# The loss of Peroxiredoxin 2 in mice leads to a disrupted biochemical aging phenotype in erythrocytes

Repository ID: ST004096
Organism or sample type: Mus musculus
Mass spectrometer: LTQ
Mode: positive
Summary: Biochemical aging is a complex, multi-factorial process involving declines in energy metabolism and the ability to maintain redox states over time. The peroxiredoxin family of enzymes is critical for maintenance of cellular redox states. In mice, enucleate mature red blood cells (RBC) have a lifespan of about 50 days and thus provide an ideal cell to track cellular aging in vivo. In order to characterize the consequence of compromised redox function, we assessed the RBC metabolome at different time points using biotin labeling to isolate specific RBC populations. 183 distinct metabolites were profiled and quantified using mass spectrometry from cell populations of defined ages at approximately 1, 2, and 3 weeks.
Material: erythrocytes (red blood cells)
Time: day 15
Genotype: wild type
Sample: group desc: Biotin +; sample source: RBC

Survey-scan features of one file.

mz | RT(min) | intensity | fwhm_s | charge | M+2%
430.8 | 0.61 | 2.8e4 | 4 | 1 | -
327.8 | 0.61 | 2.4e4 | 5 | - | -
239.1 | 0.61 | 2.2e4 | 4 | - | -
870.5 | 0.61 | 1.7e4 | 4 | - | -
140.1 | 0.61 | 1.2e4 | 7 | - | -
444.7 | 0.61 | 9.4e3 | 3 | - | -
752.6 | 0.61 | 2.6e4 | 4 | - | -
934.5 | 0.61 | 1.8e4 | 3 | - | -
255.1 | 0.61 | 1.7e4 | 6 | - | -
630.0 | 0.62 | 3.7e4 | 3 | - | -
882.2 | 0.62 | 2.6e4 | 2 | - | -
767.5 | 0.62 | 2.2e4 | 2 | - | -
875.4 | 0.62 | 2.1e4 | 3 | - | -
887.5 | 0.62 | 1.6e4 | 3 | - | -
244.0 | 0.62 | 1.5e4 | 5 | - | -
448.8 | 0.62 | 1.5e4 | 4 | - | -
655.8 | 0.62 | 1.3e4 | 4 | - | -
776.4 | 0.62 | 1.2e4 | 4 | 1 | -
245.0 | 0.63 | 4.5e4 | 4 | - | -
802.5 | 0.63 | 4.3e4 | 3 | - | -
582.7 | 0.63 | 4.2e4 | 4 | - | -
902.4 | 0.63 | 4.0e4 | 3 | - | -
816.4 | 0.63 | 4.0e4 | 2 | 1 | -
904.4 | 0.63 | 2.7e4 | 2 | - | -
758.6 | 0.63 | 2.5e4 | 3 | 1 | -
820.4 | 0.63 | 1.7e4 | 2 | - | -
229.1 | 0.63 | 1.6e4 | 4 | - | -
861.5 | 0.63 | 1.6e4 | 3 | - | -
757.4 | 0.63 | 1.5e4 | 2 | - | -
892.4 | 0.63 | 1.4e4 | 4 | - | -
632.6 | 0.63 | 6.4e4 | 3 | 1 | 28
514.7 | 0.63 | 6.4e4 | 4 | 1 | -
818.5 | 0.63 | 6.1e4 | 4 | - | -
784.5 | 0.63 | 5.4e4 | 2 | 1 | -
748.5 | 0.63 | 4.7e4 | 2 | - | -
741.7 | 0.63 | 3.7e4 | 3 | 1 | 22
650.6 | 0.63 | 3.6e4 | 4 | 1 | -
825.7 | 0.63 | 3.3e4 | 2 | - | -
417.4 | 0.63 | 3.1e4 | 5 | - | -
638.5 | 0.63 | 3.1e4 | 3 | - | -
532.7 | 0.63 | 3.0e4 | 4 | - | -
832.4 | 0.63 | 3.0e4 | 2 | - | -
444.6 | 0.63 | 2.8e4 | 4 | - | -
707.5 | 0.63 | 2.6e4 | 3 | - | -
656.8 | 0.63 | 2.5e4 | 3 | - | -
842.5 | 0.63 | 2.5e4 | 2 | 1 | -
294.4 | 0.63 | 2.5e4 | 4 | - | -
791.7 | 0.63 | 2.4e4 | 3 | 1 | -
572.6 | 0.63 | 2.1e4 | 3 | 1 | -
892.8 | 0.63 | 2.1e4 | 3 | - | -
986.4 | 0.63 | 2.0e4 | 2 | - | -
917.6 | 0.63 | 1.7e4 | 4 | - | -
840.5 | 0.63 | 1.6e4 | 4 | - | -
691.7 | 0.63 | 1.5e4 | 4 | 1 | -
588.6 | 0.63 | 1.1e4 | 4 | - | -
926.7 | 0.63 | 1.1e4 | 4 | - | -
739.4 | 0.63 | 1.1e4 | 4 | - | -
347.1 | 0.63 | 1.0e4 | 4 | - | -
412.7 | 0.64 | 7.6e4 | 3 | 1 | 10
496.7 | 0.64 | 7.4e4 | 4 | 1 | 23
666.5 | 0.64 | 7.4e4 | 4 | 1 | 21
866.4 | 0.64 | 7.1e4 | 3 | 1 | -
850.4 | 0.64 | 6.6e4 | 4 | - | -
648.5 | 0.64 | 6.6e4 | 3 | 1 | -
616.6 | 0.64 | 6.6e4 | 2 | - | -
428.7 | 0.64 | 6.5e4 | 2 | - | -
328.8 | 0.64 | 6.4e4 | 4 | - | -
732.5 | 0.64 | 6.4e4 | 2 | - | -
512.6 | 0.64 | 6.1e4 | 3 | - | -
442.6 | 0.64 | 5.8e4 | 3 | - | -
580.5 | 0.64 | 5.7e4 | 3 | 1 | -
700.5 | 0.64 | 5.3e4 | 3 | 1 | 23
814.4 | 0.64 | 5.3e4 | 3 | - | -
664.5 | 0.64 | 5.1e4 | 3 | - | -
596.5 | 0.64 | 4.9e4 | 3 | - | -
918.5 | 0.64 | 4.9e4 | 3 | 1 | -
799.7 | 0.64 | 4.9e4 | 2 | - | -
852.5 | 0.64 | 4.8e4 | 3 | - | -
594.5 | 0.64 | 4.6e4 | 3 | 1 | -
292.9 | 0.64 | 4.2e4 | 2 | - | -
672.5 | 0.64 | 3.9e4 | 2 | - | -
680.5 | 0.64 | 3.9e4 | 3 | - | -
604.6 | 0.64 | 3.7e4 | 2 | 1 | -
674.5 | 0.64 | 3.7e4 | 2 | - | -
623.7 | 0.64 | 3.6e4 | 2 | - | -
600.6 | 0.64 | 3.5e4 | 4 | 1 | -
640.5 | 0.64 | 3.5e4 | 2 | 1 | -
836.5 | 0.64 | 3.4e4 | 3 | - | -
746.3 | 0.64 | 3.4e4 | 3 | - | -
723.7 | 0.64 | 3.4e4 | 2 | 1 | -
526.5 | 0.64 | 3.1e4 | 3 | - | -
706.4 | 0.64 | 3.1e4 | 3 | - | -
639.5 | 0.64 | 3.0e4 | 2 | - | -
886.4 | 0.64 | 2.9e4 | 3 | - | -
884.4 | 0.64 | 2.8e4 | 3 | 1 | -
722.6 | 0.64 | 2.7e4 | 2 | - | -
824.5 | 0.64 | 2.6e4 | 3 | - | -
808.6 | 0.64 | 2.5e4 | 3 | 1 | -
718.5 | 0.64 | 2.5e4 | 4 | - | -
849.5 | 0.64 | 2.4e4 | 2 | - | -
